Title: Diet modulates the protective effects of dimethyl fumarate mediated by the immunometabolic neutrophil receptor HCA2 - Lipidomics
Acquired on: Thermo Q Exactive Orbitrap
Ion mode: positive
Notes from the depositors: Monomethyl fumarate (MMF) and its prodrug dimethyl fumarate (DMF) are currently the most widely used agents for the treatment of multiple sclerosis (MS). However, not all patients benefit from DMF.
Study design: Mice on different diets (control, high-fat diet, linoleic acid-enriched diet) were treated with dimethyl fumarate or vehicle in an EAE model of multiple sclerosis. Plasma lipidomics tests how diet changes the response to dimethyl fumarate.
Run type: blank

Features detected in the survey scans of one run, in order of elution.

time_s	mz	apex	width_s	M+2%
1567	625.121	1.9e4	52	-
1569	1332.757	2.5e4	18	-
1569	779.853	1.8e4	16	-
1569	848.770	1.8e4	15	-
1569	949.822	1.7e4	20	-
1569	555.926	1.7e4	37	-
1569	1112.827	1.6e4	11	-
1569	993.817	1.6e4	12	-
1569	1118.765	1.5e4	8	-
1570	804.838	2.3e4	61	-
1570	979.806	2.2e4	48	-
1570	1036.840	2.1e4	44	-
1570	757.882	2.1e4	8	-
1570	690.880	1.8e4	10	-
1570	399.326	1.8e4	27	-
1570	583.922	1.7e4	15	-
1570	1088.784	1.7e4	11	-
1570	576.523	1.7e4	14	-
1570	1464.741	1.7e4	10	-
1570	947.830	1.4e4	12	-
1571	600.468	2.6e4	115	-
1571	582.497	2.0e4	12	-
1571	422.882	1.6e4	13	-
1571	496.491	1.4e4	15	-
1573	879.842	2.0e4	9	-
1573	894.902	1.9e4	34	-
1573	385.347	1.9e4	33	-
1573	883.769	1.9e4	15	-
1573	333.146	1.6e4	29	-
1574	884.826	2.9e4	58	-
1574	1115.781	1.9e4	19	-
1574	723.842	1.7e4	27	-
1575	1058.816	2.1e4	9	-
1575	762.722	1.7e4	12	-
1575	632.586	1.6e4	23	-
1575	510.478	1.5e4	60	-
1577	911.810	1.9e4	23	-
1577	476.133	1.8e4	8	-
1577	1083.124	1.7e4	19	-
1577	941.821	1.7e4	13	-
1578	898.843	2.0e4	57	-
1578	1034.819	1.8e4	31	-
1578	1288.812	1.7e4	9	-
1578	855.743	1.6e4	18	-
1578	481.853	1.6e4	11	-
1579	641.838	1.9e4	36	-
1581	913.788	1.9e4	15	-
1581	805.843	1.5e4	12	-
1581	832.243	1.5e4	7	-
1582	1261.771	2.5e4	9	-
1582	581.886	2.1e4	18	-
1582	721.651	2.0e4	39	-
1582	810.754	1.4e4	11	-
1583	1098.807	2.4e4	49	-
1583	1223.800	2.2e4	46	-
1583	990.828	2.0e4	19	-
1583	1087.018	2.0e4	50	-
1583	1318.740	1.9e4	48	-
1583	881.835	1.8e4	22	-
1583	1126.803	1.8e4	35	-
1583	734.880	1.7e4	19	-
1583	859.864	1.6e4	16	-
1583	704.864	1.6e4	49	-
1583	566.541	1.3e4	8	-
1585	790.852	1.8e4	38	-
1585	799.679	1.8e4	38	-
1585	820.740	1.7e4	7	-
1585	847.502	1.7e4	22	-
1586	1047.794	1.8e4	38	-
1586	496.491	1.4e4	10	-
1588	911.813	1.9e4	16	-
1588	840.837	1.9e4	27	-
1588	680.867	1.5e4	15	-
1588	808.740	1.4e4	10	-
1588	1169.021	1.4e4	15	-
1589	1131.766	2.1e4	69	-
1589	1100.843	1.9e4	11	-
1589	406.441	1.7e4	17	-
1589	1464.739	1.5e4	12	-
1589	666.591	1.4e4	11	-
1590	900.867	2.0e4	8	-
1590	794.724	1.5e4	16	-
1592	901.808	2.3e4	138	-
1592	832.241	1.9e4	28	-
1592	829.856	1.8e4	42	-
1592	801.695	1.7e4	14	-
1592	645.599	1.5e4	16	-
1593	811.854	2.6e4	95	-
1593	506.512	1.9e4	24	-
1593	399.347	1.6e4	25	-
1593	772.850	1.5e4	9	-
1594	1261.778	2.5e4	38	-
1594	913.830	2.4e4	24	-
1594	577.872	1.6e4	15	-
1596	582.497	1.8e4	65	-
1597	979.804	2.1e4	26	-
1597	434.472	1.8e4	53	-
1598	1332.755	2.6e4	20	-
1598	905.837	2.3e4	77	-
1598	1038.755	2.0e4	47	-
1598	1386.728	1.9e4	35	-
1598	873.838	1.7e4	8	-
1600	1195.768	2.1e4	78	-
1600	535.789	2.0e4	65	-
1600	1016.803	1.9e4	36	-
1600	1236.737	1.5e4	23	-
1601	922.757	2.3e4	32	-
1601	489.145	1.9e4	12	-
1602	924.771	2.2e4	19	-
1602	919.816	2.1e4	35	-
1602	790.851	1.7e4	30	-
1604	1199.764	2.0e4	11	-
1604	894.902	1.5e4	14	-
1605	656.583	2.0e4	42	-
1605	813.695	1.8e4	11	-
1605	554.559	1.4e4	9	-
1606	966.782	2.9e4	603	-
1606	968.855	2.1e4	10	-
1606	1033.852	1.9e4	19	-
1606	1275.790	1.6e4	15	-
1606	981.779	1.6e4	22	-
1606	1158.800	1.6e4	12	-
1608	676.864	2.2e4	20	-
1608	900.868	2.1e4	6	-
1608	802.868	1.9e4	46	-
1608	734.691	1.8e4	10	-
1608	709.826	1.7e4	35	-
1608	881.834	1.7e4	11	-
1608	625.120	1.5e4	26	-
1608	1029.834	1.5e4	10	-
1609	279.232	2.0e4	71	-
1609	893.858	1.8e4	15	-
1610	1071.836	2.7e4	161	-
1610	941.821	1.8e4	12	-
1610	1183.765	1.6e4	22	-
1610	1464.741	1.5e4	10	-
1612	638.560	1.9e4	37	-
1612	948.816	1.9e4	58	-
1612	1267.749	1.7e4	15	-
1613	927.848	1.8e4	11	-
1613	569.978	1.8e4	10	-
1613	745.859	1.7e4	24	-
1613	496.491	1.6e4	7	-
1613	799.679	1.6e4	20	-
1613	772.886	1.6e4	8	-
1615	549.508	2.8e4	362	-
1615	777.860	2.2e4	15	-
1615	399.326	2.0e4	46	-
1615	879.742	1.6e4	26	-
1615	911.810	1.6e4	10	-
1615	595.584	1.6e4	12	-
1616	723.889	1.8e4	36	-
1616	649.632	1.8e4	12	-
1617	721.651	1.8e4	12	-
1617	832.798	1.7e4	20	-
1617	1288.815	1.7e4	8	-
1617	406.441	1.7e4	22	-
1619	791.829	2.1e4	198	-
1619	961.847	2.1e4	11	-
1619	1410.771	2.0e4	7	-
1619	731.901	1.8e4	13	-
1619	949.820	1.3e4	11	-
1620	558.905	2.2e4	42	-
1620	898.842	2.0e4	16	-
1620	882.864	1.7e4	12	-
1620	612.879	1.6e4	10	-
1620	579.579	1.5e4	14	-
1621	969.995	1.9e4	55	-
1621	608.395	1.9e4	53	-
1623	824.770	1.9e4	60	-
1623	390.957	1.8e4	71	-
1623	554.559	1.7e4	10	-
1623	1034.819	1.7e4	14	-
1623	847.501	1.5e4	15	-
1623	813.694	1.3e4	12	-
1624	481.853	2.3e4	7	-
1624	816.842	1.8e4	8	-
1624	577.872	1.8e4	24	-
1624	569.978	1.7e4	11	-
1624	1199.757	1.7e4	13	-
1624	510.924	1.4e4	12	-
1625	1058.814	2.3e4	10	-
1625	833.242	1.7e4	35	-
1627	853.727	1.7e4	81	-
1628	1036.761	2.1e4	37	-
1628	922.757	2.1e4	23	-
1628	1184.761	2.1e4	136	-
1628	1098.808	2.0e4	13	-
1628	504.886	1.5e4	11	-
1630	1195.768	2.3e4	20	-
1630	968.773	2.2e4	127	-
1630	873.837	1.9e4	8	-
1630	422.882	1.6e4	18	-
1630	1082.119	1.5e4	10	-
1631	540.948	3.0e4	621	-
1631	617.567	2.1e4	96	-
1631	259.090	1.8e4	13	-
1631	604.621	1.6e4	18	-
1632	482.406	2.0e4	96	-
1632	1020.799	2.0e4	11	-
1632	911.804	1.8e4	20	-
1632	721.651	1.6e4	10	-
1632	483.460	1.6e4	15	-
1634	905.835	2.4e4	158	-
1634	1198.778	1.9e4	10	-
1634	941.964	1.8e4	8	-
1634	709.825	1.6e4	16	-
1635	1131.767	2.7e4	53	-
1635	990.829	2.5e4	60	-
1635	825.695	2.2e4	85	-
1635	900.866	1.9e4	20	-
1635	1087.019	1.8e4	20	-
1635	1207.808	1.7e4	15	-
1635	1036.840	1.6e4	23	-
1635	641.838	1.5e4	10	-
1636	915.828	2.0e4	46	-
1636	1288.810	1.7e4	19	-
1638	1129.791	1.8e4	28	-
1638	820.739	1.6e4	16	-
1639	1016.804	1.6e4	15	-
1640	966.830	2.1e4	39	-
1640	1088.789	1.9e4	20	-
1640	510.478	1.8e4	37	-
1642	935.865	2.2e4	55	-
1642	1115.780	2.1e4	15	-
1642	802.868	1.8e4	12	-
1643	811.854	2.3e4	23	-
1643	1098.807	1.9e4	7	-
1644	845.848	2.4e4	39	-
1644	881.834	2.0e4	12	-
1644	1195.768	2.0e4	20	-
1644	385.178	1.9e4	12	-
1644	913.831	1.9e4	12	-
1644	968.853	1.9e4	26	-
1644	894.902	1.7e4	10	-
1644	935.856	1.6e4	13	-
1644	481.853	1.4e4	9	-
1645	816.843	1.7e4	14	-
1645	1036.762	1.6e4	14	-
1647	850.787	2.1e4	70	-
1647	1261.771	2.0e4	8	-
1647	1236.740	1.7e4	10	-
1647	847.501	1.6e4	22	-
1650	1043.806	2.6e4	88	-
1650	371.315	2.0e4	95	-
1650	535.789	2.0e4	6	-
1650	879.742	1.7e4	24	-
1651	1291.784	1.5e4	24	-
1652	1116.772	2.5e4	104	-
1652	1111.787	2.4e4	66	-
1652	731.901	1.7e4	19	-
1652	686.202	1.6e4	16	-
1654	824.769	2.1e4	34	-
1654	832.241	2.0e4	119	-
1654	924.913	1.6e4	10	-
1654	573.850	1.5e4	8	-
1654	900.865	1.4e4	14	-
1655	1139.819	3.2e4	63	-
1655	1046.873	2.1e4	116	-
1655	1034.767	2.1e4	15	-
1655	1207.802	2.1e4	40	-
1655	979.806	2.0e4	10	-
1655	660.617	1.6e4	19	-
1655	790.852	1.4e4	23	-
1657	540.448	2.3e4	154	-
1657	722.505	2.2e4	54	-
1657	897.879	2.1e4	51	-
1657	805.842	1.9e4	15	-
1657	1009.809	1.7e4	26	-
1657	1278.777	1.6e4	12	-
1658	884.826	2.0e4	66	-
1658	853.726	1.9e4	15	-
1658	802.867	1.8e4	23	-
1658	1166.792	1.8e4	20	-
1658	881.834	1.7e4	13	-
1658	1199.757	1.6e4	14	-
1658	1100.844	1.6e4	15	-
1658	483.459	1.4e4	8	-
1659	539.522	2.6e4	314	-
1659	1058.814	2.0e4	19	-
1659	825.869	2.0e4	13	-
1659	690.880	1.9e4	34	-
1659	829.855	1.9e4	20	-
1659	772.849	1.9e4	36	-
1659	855.742	1.8e4	27	-
1659	745.858	1.6e4	14	-
1659	641.838	1.6e4	15	-
1661	511.491	2.7e4	595	-
1661	816.841	2.1e4	15	-
1661	591.590	2.1e4	32	-
1661	649.632	1.7e4	8	-
1661	625.120	1.7e4	12	-
1661	259.090	1.7e4	8	-
1661	399.347	1.6e4	15	-
1661	279.232	1.5e4	11	-
1662	544.891	3.1e4	236	-
1662	558.905	2.1e4	16	-
1662	595.584	1.9e4	39	-
1662	554.559	1.8e4	27	-
1663	693.619	2.7e4	840	-
1663	898.842	2.2e4	8	-
1663	604.621	2.0e4	40	-
1663	1261.773	1.9e4	16	-
1663	680.866	1.7e4	7	-
1665	486.918	2.0e4	69	-
1665	638.560	2.0e4	19	-
1666	624.236	1.7e4	13	-
1667	535.788	2.0e4	24	-
1667	681.484	2.0e4	89	-
1667	577.872	2.0e4	43	-
1667	479.483	1.7e4	16	-
1667	801.694	1.4e4	15	-
1668	922.757	2.3e4	50	-
1668	1020.798	2.1e4	20	-
1668	723.888	1.5e4	8	-
1670	908.824	2.1e4	20	-
1670	911.809	2.0e4	50	-
1670	385.347	1.9e4	50	-
1671	922.840	2.3e4	181	-
1671	874.787	1.9e4	37	-
1671	1126.797	1.8e4	5	-
1673	811.854	2.4e4	23	-
1673	1198.773	2.4e4	12	-
1673	715.677	2.0e4	62	-
1673	706.727	1.5e4	15	-
1673	847.500	1.4e4	8	-
1674	948.816	2.2e4	34	-
1674	1263.757	2.1e4	21	-
1674	919.815	1.7e4	20	-
1675	979.802	1.9e4	11	-
1675	1223.795	1.9e4	15	-
1675	474.940	1.4e4	16	-
1677	799.678	1.7e4	7	-
1677	990.827	1.5e4	15	-
1678	675.878	2.5e4	120	-
1678	431.917	2.5e4	347	-
1678	894.901	2.1e4	15	-
1678	1464.745	2.0e4	9	-
1678	591.589	2.0e4	9	-
1678	1197.774	1.7e4	8	-
1678	1088.786	1.6e4	16	-
1679	1193.791	2.5e4	61	-
1679	879.841	2.3e4	12	-
1679	913.829	2.3e4	34	-
1679	301.141	2.1e4	119	-
1679	1058.816	2.0e4	28	-
1679	385.178	2.0e4	51	-
1679	1047.790	1.9e4	20	-
1679	1130.786	1.9e4	27	-
1679	854.856	1.9e4	38	-
1679	323.951	1.6e4	8	-
1681	777.860	2.6e4	83	-
1681	850.787	2.4e4	44	-
1681	1247.759	2.4e4	13	-
1681	786.867	1.6e4	13	-
1682	734.690	2.4e4	93	-
1682	490.870	2.2e4	19	-
1682	1400.739	2.2e4	29	-
1682	1386.724	2.1e4	32	-
1682	1016.802	1.9e4	12	-
1683	1410.767	2.1e4	12	-
1683	579.579	1.7e4	28	-
1683	961.844	1.7e4	12	-
1683	734.880	1.4e4	19	-
1683	483.478	1.4e4	11	-
1685	825.869	1.9e4	12	-
1685	595.604	1.7e4	13	-
1686	1043.806	2.3e4	36	-
1686	829.725	1.8e4	13	-
1686	879.740	1.7e4	12	-
1686	607.510	1.7e4	15	-
1687	1314.753	2.3e4	61	-
1689	481.889	2.3e4	221	-
1689	481.853	1.7e4	12	-
1689	718.882	1.5e4	13	-
1690	816.841	2.0e4	16	-
1690	743.708	1.8e4	12	-
1690	1009.809	1.5e4	10	-
1691	516.904	2.1e4	88	-
1693	535.788	2.1e4	15	-
1693	399.325	1.6e4	11	-
1694	1288.810	1.8e4	14	-
1694	607.610	1.6e4	15	-
1695	709.873	3.2e4	88	-
1695	818.784	1.9e4	17	-
1695	595.584	1.6e4	20	-
1695	676.864	1.5e4	11	-
1697	1071.836	2.6e4	39	-
1697	567.553	1.9e4	37	-
1697	611.911	1.7e4	7	-
1698	935.863	2.8e4	60	-
1698	1062.801	2.7e4	124	-
1698	1098.807	2.6e4	58	-
1698	1263.758	1.8e4	12	-
1698	847.500	1.7e4	14	-
1698	859.863	1.7e4	10	-
1700	845.848	2.2e4	43	-
1700	1345.755	1.8e4	13	-
1700	932.794	1.7e4	12	-
1700	422.882	1.7e4	31	-
